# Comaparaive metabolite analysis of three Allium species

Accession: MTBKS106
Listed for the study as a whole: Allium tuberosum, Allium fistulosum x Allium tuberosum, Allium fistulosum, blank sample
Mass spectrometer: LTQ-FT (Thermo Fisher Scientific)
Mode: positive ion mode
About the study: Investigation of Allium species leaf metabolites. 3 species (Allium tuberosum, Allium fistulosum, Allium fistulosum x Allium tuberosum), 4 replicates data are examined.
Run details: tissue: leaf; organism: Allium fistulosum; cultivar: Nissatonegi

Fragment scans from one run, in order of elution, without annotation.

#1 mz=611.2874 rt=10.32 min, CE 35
strong (>30%): 578.2720 449.2036 448.2042 398.2759 397.2275
medium (5-30%): 450.2251 437.1962 399.2737 366.2704 195.1048

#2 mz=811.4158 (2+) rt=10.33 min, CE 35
strong (>30%): 736.5960 680.0869
medium (5-30%): 1164.5466 801.7536 788.6363 787.7609 737.5733 722.5986 680.9720 666.0920

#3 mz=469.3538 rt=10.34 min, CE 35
strong (>30%): 453.1311 451.0726 424.8197 423.0921 378.8099
medium (5-30%): 452.0418 442.0622 428.0600 422.1639 362.9881

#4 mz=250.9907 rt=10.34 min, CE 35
strong (>30%): 234.9430 233.0071
medium (5-30%): 243.0178 222.9737 209.9978 209.0767 207.1329 204.9703 180.1158 136.0673

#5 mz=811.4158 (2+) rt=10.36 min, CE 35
strong (>30%): 736.5754 680.0883
medium (5-30%): 1165.6033 1164.5872 788.1124 737.4041 723.1490 722.3503 680.9898 666.0896

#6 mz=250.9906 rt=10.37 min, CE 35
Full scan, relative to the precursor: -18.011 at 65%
strong (>30%): 234.8702 232.9772
medium (5-30%): 232.2473 223.0356 209.1531 207.1286 205.0028 180.1412 174.0380 136.1524

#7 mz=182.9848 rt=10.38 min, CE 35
strong (>30%): 141.9462
medium (5-30%): 166.1072 165.0635 136.1229

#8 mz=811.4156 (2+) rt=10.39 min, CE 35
strong (>30%): 736.5639 680.5318
medium (5-30%): 1165.5383 1164.5646 1065.4822 788.2034 737.4734 722.6001 679.7795 666.0162

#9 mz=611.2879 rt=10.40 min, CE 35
strong (>30%): 578.2541 449.2227 448.2656 398.2487 397.2002
medium (5-30%): 450.2557 437.1512 399.2435 366.2031 195.0188

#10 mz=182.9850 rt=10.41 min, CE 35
strong (>30%): 141.9675
medium (5-30%): 166.0089 165.0071 136.1381

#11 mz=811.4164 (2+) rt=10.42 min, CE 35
strong (>30%): 736.5895 680.1160
medium (5-30%): 1221.5784 1165.5620 1164.5525 793.5807 788.1407 737.4960 681.0300 665.8632

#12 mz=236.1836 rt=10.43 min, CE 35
strong (>30%): 166.0652 86.1223
medium (5-30%): 151.0934

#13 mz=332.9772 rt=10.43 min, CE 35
strong (>30%): 314.2878 291.9423 286.9800 123.1220
medium (5-30%): 318.0692 316.9029 315.1349 289.1587 271.2269 250.1219

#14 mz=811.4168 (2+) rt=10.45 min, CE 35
strong (>30%): 736.6015 680.1072
medium (5-30%): 1165.5912 1164.5450 1065.4414 788.1437 737.4724 722.6845 680.9148 665.7559

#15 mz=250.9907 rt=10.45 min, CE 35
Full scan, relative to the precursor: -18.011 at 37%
strong (>30%): 234.9198 233.0809 204.9990 174.0481
medium (5-30%): 232.2923 227.9787 222.9252 206.9266 173.0418 136.0302

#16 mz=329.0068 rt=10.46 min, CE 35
strong (>30%): 310.7086 293.1730 287.8111 285.1655 283.1250 252.9940 250.9703
medium (5-30%): 286.1129 268.9894 175.1171

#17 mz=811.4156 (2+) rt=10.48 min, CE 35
strong (>30%): 736.5585 680.0954
medium (5-30%): 1165.5394 1164.5439 1065.4658 801.7159 788.2359 737.5256 722.5692 681.0638

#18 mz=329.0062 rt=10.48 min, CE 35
strong (>30%): 311.0761 292.9694 288.0360 284.8678 252.8584 250.9303
medium (5-30%): 305.8348 286.1424 177.0798 174.9835

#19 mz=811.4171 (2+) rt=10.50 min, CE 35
strong (>30%): 736.6074 680.0784
medium (5-30%): 1165.5615 1164.5562 793.2139 788.1481 737.5601 722.6098 680.9835 666.0398

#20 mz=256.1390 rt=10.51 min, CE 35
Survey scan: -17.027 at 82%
strong (>30%): 239.0243
medium (5-30%): 238.2999 215.1039
weak (<5%): 200.1028

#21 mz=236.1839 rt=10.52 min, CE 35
strong (>30%): 166.0746
medium (5-30%): 151.1539

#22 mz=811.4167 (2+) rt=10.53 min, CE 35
strong (>30%): 736.5689
medium (5-30%): 1165.5122 1164.4875 793.1885 788.1326 737.4934 722.6068 680.4744 679.7833 666.0723

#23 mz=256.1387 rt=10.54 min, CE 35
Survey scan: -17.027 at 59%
strong (>30%): 239.0237
medium (5-30%): 228.0343 215.1068 211.9893 210.0453 130.1656 88.1120
weak (<5%): 156.1482 116.0466

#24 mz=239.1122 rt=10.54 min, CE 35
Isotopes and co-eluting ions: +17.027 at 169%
strong (>30%): 224.0985 223.0436 221.1030 217.8463 216.1121 210.9838 194.2229 169.1433 163.0266 150.9881

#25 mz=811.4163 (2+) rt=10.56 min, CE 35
strong (>30%): 736.5897
medium (5-30%): 1165.4575 1164.5195 793.2351 788.1078 737.5222 722.6363 680.5080 679.8051 666.0804

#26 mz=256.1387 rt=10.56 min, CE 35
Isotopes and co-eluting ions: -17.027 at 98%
strong (>30%): 239.1769
medium (5-30%): 246.9058 227.7773 214.9320 211.9077 210.0242
weak (<5%): 194.0740

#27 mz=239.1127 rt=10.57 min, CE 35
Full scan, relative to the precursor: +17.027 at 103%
strong (>30%): 222.9042 221.0249 203.0261 197.8931 168.0768 162.9483
medium (5-30%): 224.0097 211.0694 194.9466 194.0995

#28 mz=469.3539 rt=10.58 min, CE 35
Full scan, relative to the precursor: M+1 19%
strong (>30%): 451.0838
medium (5-30%): 453.9676 453.1031 433.2459 423.9516 422.9991 393.1782 379.0044 363.0684 277.0548

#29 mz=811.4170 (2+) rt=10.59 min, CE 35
strong (>30%): 736.5692 680.0434
medium (5-30%): 1165.5610 1164.5414 788.5677 787.8401 737.4873 723.0336 681.0194 666.0824

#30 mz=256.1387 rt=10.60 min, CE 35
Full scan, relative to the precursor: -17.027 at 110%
strong (>30%): 239.1333

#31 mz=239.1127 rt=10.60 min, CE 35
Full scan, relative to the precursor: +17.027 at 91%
strong (>30%): 223.1054 221.0302 215.9087 207.0900 198.0607 168.1421 163.1151
medium (5-30%): 224.0259 208.9795 133.1099

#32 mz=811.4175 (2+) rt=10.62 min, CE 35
strong (>30%): 736.5974 680.0923
medium (5-30%): 1165.5381 1164.5326 788.5613 787.8731 737.4864 723.1912 681.0179 666.0190

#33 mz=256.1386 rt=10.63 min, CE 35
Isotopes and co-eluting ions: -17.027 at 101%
strong (>30%): 238.9986 238.1040 215.0393
medium (5-30%): 227.9570 223.9854 214.2180 212.9874 211.9707 210.1621 200.0512

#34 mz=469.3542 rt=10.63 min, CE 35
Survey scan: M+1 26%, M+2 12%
strong (>30%): 451.2038 422.9851
medium (5-30%): 440.9697 428.1312 423.9535 363.0857 335.9370 325.0897 293.0800 291.8812

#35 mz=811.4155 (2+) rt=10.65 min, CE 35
strong (>30%): 736.5766
medium (5-30%): 1165.5432 1164.5430 788.6348 787.8066 737.5489 722.6585 680.5293 679.8666 666.0574

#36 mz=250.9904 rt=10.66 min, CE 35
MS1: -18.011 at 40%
strong (>30%): 234.9023 233.1019
medium (5-30%): 242.9541 228.0215 223.0111 210.0086 207.0260 204.9368 174.1985 136.1634

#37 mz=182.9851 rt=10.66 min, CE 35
strong (>30%): 142.0052
medium (5-30%): 166.1247 165.0633 136.1234

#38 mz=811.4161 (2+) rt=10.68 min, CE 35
strong (>30%): 788.1292 737.0704 736.3315 680.5930 679.7809
medium (5-30%): 1165.5842 1164.5464 793.1839 723.0074 666.1638

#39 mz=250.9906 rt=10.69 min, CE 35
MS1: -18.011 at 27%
strong (>30%): 235.0342 232.8743
medium (5-30%): 227.8322 223.0851 209.9513 209.0957 206.9639 204.9820 174.1606 136.1811

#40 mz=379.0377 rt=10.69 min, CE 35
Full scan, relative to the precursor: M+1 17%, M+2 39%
strong (>30%): 310.9719 309.9636

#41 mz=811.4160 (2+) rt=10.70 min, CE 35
strong (>30%): 736.5966 680.1013
medium (5-30%): 1165.4990 1164.5438 1065.5051 788.1265 737.4975 722.5394 680.9097 666.5425

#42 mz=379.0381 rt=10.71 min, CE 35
strong (>30%): 310.9597 309.9949

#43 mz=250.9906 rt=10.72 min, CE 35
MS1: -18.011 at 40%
strong (>30%): 234.8876 233.0752
medium (5-30%): 243.1263 227.9168 223.0225 210.0394 209.2063 207.0530 205.1311 174.0939

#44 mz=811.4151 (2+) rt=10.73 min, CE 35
strong (>30%): 736.5812 680.6901 679.8679
medium (5-30%): 1165.5002 1164.5310 788.5348 787.8294 737.4865 722.6119 666.0551

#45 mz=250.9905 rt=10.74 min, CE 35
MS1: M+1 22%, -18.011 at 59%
strong (>30%): 243.2152 235.0478 233.1005
medium (5-30%): 232.2103 223.1372 210.0079 205.0251 180.1339 174.0775 172.9730

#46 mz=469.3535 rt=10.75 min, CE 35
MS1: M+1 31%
strong (>30%): 453.0262 450.7307 427.7710 424.1620 422.9592
medium (5-30%): 445.8971 441.0008 425.1050 381.9679 277.1557

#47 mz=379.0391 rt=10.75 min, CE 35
strong (>30%): 310.9553 309.9552

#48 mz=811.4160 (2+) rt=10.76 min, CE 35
strong (>30%): 788.1075 737.0266 736.3718 680.5189 679.8079
medium (5-30%): 1165.5675 1164.5613 793.6296 722.6636 666.0397

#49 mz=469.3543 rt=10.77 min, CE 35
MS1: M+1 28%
strong (>30%): 451.0281 427.8614 423.0942
medium (5-30%): 423.8685 405.3565 382.1722 379.1195 362.9514 335.0557 320.7786

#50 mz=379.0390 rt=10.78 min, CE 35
strong (>30%): 310.9395 309.9680

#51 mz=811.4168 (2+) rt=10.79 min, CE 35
strong (>30%): 788.0665 737.0023 736.3024 680.5449 679.8494
medium (5-30%): 1165.5598 1164.5850 1065.4137 722.6359 666.0405

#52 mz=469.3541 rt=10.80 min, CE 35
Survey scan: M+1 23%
strong (>30%): 452.8758 450.9212 427.7647 422.8574
medium (5-30%): 460.1753 453.9276 432.8268 379.0514 371.1851 340.0055

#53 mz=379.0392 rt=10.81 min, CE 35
strong (>30%): 310.9715 310.0207

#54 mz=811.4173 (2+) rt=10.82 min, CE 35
strong (>30%): 737.0720 736.3203 680.4981 679.8026
medium (5-30%): 1165.5453 1164.5745 793.5497 788.1620 722.6496 666.1123

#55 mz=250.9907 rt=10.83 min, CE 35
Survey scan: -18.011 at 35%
strong (>30%): 234.9467 233.0820
medium (5-30%): 242.9581 232.2683 222.9203 209.9121 207.0453 205.0686 180.1647 174.2086

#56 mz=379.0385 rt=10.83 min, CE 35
strong (>30%): 310.9699 310.0078

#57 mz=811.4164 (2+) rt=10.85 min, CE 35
strong (>30%): 736.6075 680.0849
medium (5-30%): 1165.5183 1164.5424 801.6627 788.1169 737.5734 722.6645 680.9174 665.8203

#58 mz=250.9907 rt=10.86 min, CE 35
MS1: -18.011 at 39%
strong (>30%): 234.8912 232.9429
medium (5-30%): 235.9357 222.9070 209.9654 209.0285 204.9489 174.0773 173.1722 136.1698

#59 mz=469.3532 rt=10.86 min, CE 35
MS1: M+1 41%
strong (>30%): 451.0689 422.7587
medium (5-30%): 452.1768 428.0597 423.9988 381.8964 363.0099 340.1862 335.0663 320.8803

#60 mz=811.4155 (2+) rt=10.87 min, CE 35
strong (>30%): 736.5679 680.0699
medium (5-30%): 1165.5583 1164.5227 1065.4772 788.0500 737.5715 723.1104 681.0378 666.5359

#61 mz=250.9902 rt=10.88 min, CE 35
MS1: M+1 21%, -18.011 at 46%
strong (>30%): 234.9739 233.0129
medium (5-30%): 243.1158 223.0954 210.0668 209.1520 205.0894 180.1768 174.1438 136.0540

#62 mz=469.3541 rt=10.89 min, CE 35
strong (>30%): 451.0596 428.0316 422.9916 381.1155
medium (5-30%): 452.9819 451.9448 446.0024 363.1332 341.6539 321.0663

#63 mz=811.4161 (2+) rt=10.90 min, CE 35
strong (>30%): 736.6023 680.0899
medium (5-30%): 1165.5574 1164.5634 793.1682 788.0868 737.4106 722.6573 681.0639 666.5128

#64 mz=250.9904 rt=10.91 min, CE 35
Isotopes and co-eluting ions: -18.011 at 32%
strong (>30%): 234.9416 233.0898
medium (5-30%): 243.1935 223.0511 210.0546 208.9949 206.9727 205.0126 174.0727 172.8902

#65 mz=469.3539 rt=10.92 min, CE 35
strong (>30%): 451.4948 450.8317 422.9969
medium (5-30%): 453.9102 441.9842 428.0466 383.0105 378.9486 371.1888 335.8371

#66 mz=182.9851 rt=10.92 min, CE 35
strong (>30%): 141.9448
medium (5-30%): 166.1331 165.0674
weak (<5%): 137.1606 136.1506

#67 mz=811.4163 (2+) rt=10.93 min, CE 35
strong (>30%): 736.5569 680.0550
medium (5-30%): 1165.5579 1164.5712 788.1152 737.4991 723.0445 722.3745 681.0275 666.0732

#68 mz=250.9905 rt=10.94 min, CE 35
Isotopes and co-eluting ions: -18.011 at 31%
strong (>30%): 234.9600 232.9825
medium (5-30%): 243.0749 232.1778 227.2185 223.0698 210.0241 209.0355 204.9777 174.1225

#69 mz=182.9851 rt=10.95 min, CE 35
strong (>30%): 141.9606
medium (5-30%): 166.0764 165.0288 136.1437

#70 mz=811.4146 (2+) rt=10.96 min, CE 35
strong (>30%): 736.5646 680.5023
medium (5-30%): 1221.5625 1165.5403 1164.5153 793.2419 788.1400 737.4817 722.6992 679.8022

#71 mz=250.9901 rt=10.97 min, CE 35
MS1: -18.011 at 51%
strong (>30%): 234.8938 233.0939
medium (5-30%): 223.1076 210.0733 208.8525 207.0198 204.9727 180.2221 174.1826 136.1599

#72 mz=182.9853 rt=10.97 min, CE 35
strong (>30%): 141.9891
medium (5-30%): 166.0770 165.0448 136.1325
weak (<5%): 137.1476

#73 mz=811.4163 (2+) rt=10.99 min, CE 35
strong (>30%): 736.6113 680.1179
medium (5-30%): 1165.5326 1164.5669 1065.5127 788.4839 787.8707 737.4680 722.6545 666.1010

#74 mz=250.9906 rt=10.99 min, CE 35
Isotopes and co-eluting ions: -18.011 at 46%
strong (>30%): 234.9419 232.9732
medium (5-30%): 243.2800 210.0376 208.9878 206.9098 204.9950 180.1873 174.0739 136.1549

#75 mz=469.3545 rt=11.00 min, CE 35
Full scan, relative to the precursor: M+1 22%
strong (>30%): 453.9596 452.7298 451.0870 423.2320 404.2999 382.0481
medium (5-30%): 378.9759 351.0575 336.2770 241.2156

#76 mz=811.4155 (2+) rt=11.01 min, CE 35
strong (>30%): 736.6008 680.5061
medium (5-30%): 1165.5497 1164.5562 801.7104 788.4717 737.5055 722.6424 679.8047 666.0937

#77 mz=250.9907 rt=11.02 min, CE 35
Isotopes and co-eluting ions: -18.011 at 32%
strong (>30%): 234.9040 233.0289
medium (5-30%): 243.2394 223.0756 209.9460 208.9711 206.9565 205.0254 180.1248 174.1015

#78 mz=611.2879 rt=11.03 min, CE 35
strong (>30%): 578.2237 449.2202 448.1972 398.2617 397.2373
medium (5-30%): 450.2825 437.2123 399.3177 369.2142 195.1254

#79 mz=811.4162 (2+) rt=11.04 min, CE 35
strong (>30%): 736.5823 680.0870
medium (5-30%): 1165.5847 1164.5730 793.2065 788.0727 737.4658 722.6990 680.9739 665.8295

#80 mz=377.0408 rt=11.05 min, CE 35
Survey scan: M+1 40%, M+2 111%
strong (>30%): 309.0090 307.9898

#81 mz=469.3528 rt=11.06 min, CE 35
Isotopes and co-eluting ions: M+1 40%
strong (>30%): 453.1642 452.2689 450.9269 423.0883 340.0766 334.7728
medium (5-30%): 432.6906 428.4271 363.1802 353.0592

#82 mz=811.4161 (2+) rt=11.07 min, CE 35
strong (>30%): 736.5765 680.0712
medium (5-30%): 1165.5294 1164.4879 793.1971 788.0893 737.5065 722.6607 680.9916 666.4868

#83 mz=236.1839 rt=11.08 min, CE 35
strong (>30%): 166.0577
medium (5-30%): 151.1567

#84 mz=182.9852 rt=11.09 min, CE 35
strong (>30%): 141.9869
medium (5-30%): 166.1088 165.0642
weak (<5%): 136.1390

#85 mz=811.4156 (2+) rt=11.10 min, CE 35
strong (>30%): 788.1014 737.0056 736.2990 680.0876
medium (5-30%): 1165.5459 1164.5475 793.5439 723.0577 680.9959 666.5975

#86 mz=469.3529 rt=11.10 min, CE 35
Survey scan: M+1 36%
strong (>30%): 452.4261 450.8737 424.1871 423.0900 379.0345
medium (5-30%): 459.4460 453.2362 441.4465 374.9740 365.0679

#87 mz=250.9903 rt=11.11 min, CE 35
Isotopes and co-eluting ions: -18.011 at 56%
strong (>30%): 235.0560 233.0612
medium (5-30%): 243.0152 222.9641 210.0894 208.9933 207.0777 204.9300 180.1994 174.0265

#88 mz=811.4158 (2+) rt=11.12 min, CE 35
strong (>30%): 788.1463 737.0173 736.2958 680.0759
medium (5-30%): 1165.5369 1164.5359 789.0008 722.6760 681.1064 666.1255

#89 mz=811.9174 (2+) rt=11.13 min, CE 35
strong (>30%): 737.5223 736.8116 680.4973
medium (5-30%): 1165.5823 1164.6604 802.1974 788.6087 722.8724 679.8812 666.4274

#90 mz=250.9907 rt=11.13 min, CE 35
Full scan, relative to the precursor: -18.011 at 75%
strong (>30%): 234.9170 233.1053
medium (5-30%): 222.8888 210.0255 209.0475 206.9925 205.0275 180.1439 174.1949
weak (<5%): 166.1053

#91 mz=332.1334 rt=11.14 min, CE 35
strong (>30%): 314.1621
medium (5-30%): 170.1354 152.1076

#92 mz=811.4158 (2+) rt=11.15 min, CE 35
strong (>30%): 736.6252
medium (5-30%): 1165.5159 1164.4709 793.3123 788.5328 737.4888 722.6194 680.5242 679.8621 666.0101

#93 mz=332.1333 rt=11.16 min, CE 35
strong (>30%): 314.1472
medium (5-30%): 170.1286 152.1670

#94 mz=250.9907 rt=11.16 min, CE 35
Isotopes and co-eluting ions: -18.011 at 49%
strong (>30%): 234.9389 233.1048
medium (5-30%): 222.8557 210.0136 208.9592 205.1498 180.1664 174.1540 136.0405 114.9734

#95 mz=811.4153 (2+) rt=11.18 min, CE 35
strong (>30%): 737.0342 736.2988 680.4832 679.7780
medium (5-30%): 1221.5269 1165.5780 1164.5626 1065.5331 788.1608 722.6207

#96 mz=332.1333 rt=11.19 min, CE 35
strong (>30%): 314.1736
medium (5-30%): 170.0507 152.1914

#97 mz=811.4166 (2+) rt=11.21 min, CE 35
strong (>30%): 737.0353 736.2980 680.5330 679.8378
medium (5-30%): 1165.4913 1164.5212 788.1065 722.6742 666.5209 665.7908

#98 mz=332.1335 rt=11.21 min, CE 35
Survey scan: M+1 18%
strong (>30%): 314.1315
medium (5-30%): 170.0554 152.1948

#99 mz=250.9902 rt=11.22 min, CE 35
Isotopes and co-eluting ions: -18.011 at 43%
strong (>30%): 234.8715 232.9156
medium (5-30%): 222.9000 209.9837 209.0092 207.0717 204.9729 180.1702 174.1045 136.0381

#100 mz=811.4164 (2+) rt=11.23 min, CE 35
strong (>30%): 737.0060 736.2933 680.0624
medium (5-30%): 1165.5306 1164.5112 793.5753 788.1248 722.6189 681.0384 666.0104
